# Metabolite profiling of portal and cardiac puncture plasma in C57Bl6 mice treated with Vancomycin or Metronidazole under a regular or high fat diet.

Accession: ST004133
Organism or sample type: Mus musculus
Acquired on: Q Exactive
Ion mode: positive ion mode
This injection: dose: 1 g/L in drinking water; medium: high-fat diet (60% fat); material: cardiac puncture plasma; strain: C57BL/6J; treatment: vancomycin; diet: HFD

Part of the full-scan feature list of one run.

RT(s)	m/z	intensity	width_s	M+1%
289	168.064	9.4e5	3	-
289	151.060	8.0e5	2	-
290	101.003	2.2e6	4	-
290	408.484	4.1e5	3	-
290	160.207	3.3e5	8	-
292	79.034	1.1e6	1	-
292	160.148	8.4e5	6	-
292	157.041	1.2e6	3	-
292	239.992	3.2e5	5	-
292	160.030	1.2e6	5	-
292	616.170	8.2e5	2	-
292	83.016	7.3e5	2	-
293	273.082	1.9e6	5	-
293	81.014	1.1e6	4	-
293	335.003	7.2e5	3	-
293	175.001	3.5e5	6	-
294	383.113	7.4e5	2	-
294	366.099	9.1e5	3	-
294	270.965	5.0e5	2	-
294	409.002	3.2e5	3	-
294	283.173	2.2e5	2	-
295	135.499	6.9e5	1	-
295	128.513	6.0e5	3	-
295	640.586	2.8e5	2	-
295	172.955	2.2e6	6	-
295	160.024	1.0e6	2	-
295	117.005	7.5e5	2	-
295	209.942	7.1e5	2	-
295	131.929	6.7e5	2	-
295	174.952	5.6e5	5	-
295	451.027	5.1e5	4	-
295	176.952	2.3e5	4	-
295	271.090	1.8e6	7	-
296	174.956	6.8e5	6	-
296	298.060	1.1e6	5	-
296	640.603	3.6e5	2	-
296	275.991	2.2e5	5	-
296	85.028	1.9e6	8	-
296	161.022	4.0e5	2	-
296	516.296	1.7e6	3	33
296	480.275	1.5e6	3	28
296	462.264	1.1e6	3	40
296	258.004	2.6e5	3	-
297	498.285	1.7e6	2	25
297	299.060	7.2e5	2	-
297	276.015	3.6e5	2	-
297	97.028	7.3e5	6	-
297	234.988	5.0e5	2	-
297	136.038	4.1e5	2	-
297	145.049	2.6e6	8	-
297	163.059	1.5e6	7	-
297	208.029	8.0e5	4	-
297	229.542	1.9e5	3	-
298	219.537	5.2e5	4	-
298	538.278	4.6e5	1	-
298	162.075	1.4e6	6	-
298	342.137	6.9e5	1	-
298	289.054	3.4e5	2	-
298	127.038	1.3e6	8	-
298	199.024	6.7e5	2	-
298	150.019	4.8e5	4	-
298	298.561	4.5e5	1	-
298	144.065	3.9e5	5	-
299	117.005	5.1e5	3	-
299	294.001	3.3e5	2	-
299	244.077	1.3e6	5	-
299	259.102	4.7e5	2	-
299	210.532	3.4e5	3	-
299	155.973	2.9e5	2	-
299	640.588	2.5e5	5	-
299	137.040	1.1e6	3	-
299	137.051	1.1e6	6	-
299	228.542	4.0e5	6	-
299	154.989	2.9e5	7	-
299	100.075	2.6e5	4	-
299	204.085	2.6e5	2	-
299	136.039	1.4e6	2	-
299	174.968	2.2e5	2	-
300	344.080	9.0e5	4	-
300	177.065	3.8e5	2	-
300	159.024	3.7e5	2	-
300	270.083	4.0e5	3	-
300	651.529	3.5e5	2	-
300	625.514	7.8e5	3	-
300	652.532	2.4e5	2	-
301	81.025	1.4e6	1	-
301	155.052	2.3e5	3	-
301	376.089	1.9e5	2	-
301	227.149	8.1e5	4	-
301	626.517	4.3e5	4	-
302	140.999	4.6e5	73	-
302	244.153	2.4e5	3	-
302	580.412	2.3e5	1	-
302	99.512	3.5e5	1	-
302	623.498	1.8e5	2	-
303	111.020	6.0e5	18	-
303	660.465	2.5e5	3	-
303	480.275	2.2e5	3	-
303	498.285	1.8e5	2	-
303	599.499	2.2e6	3	37
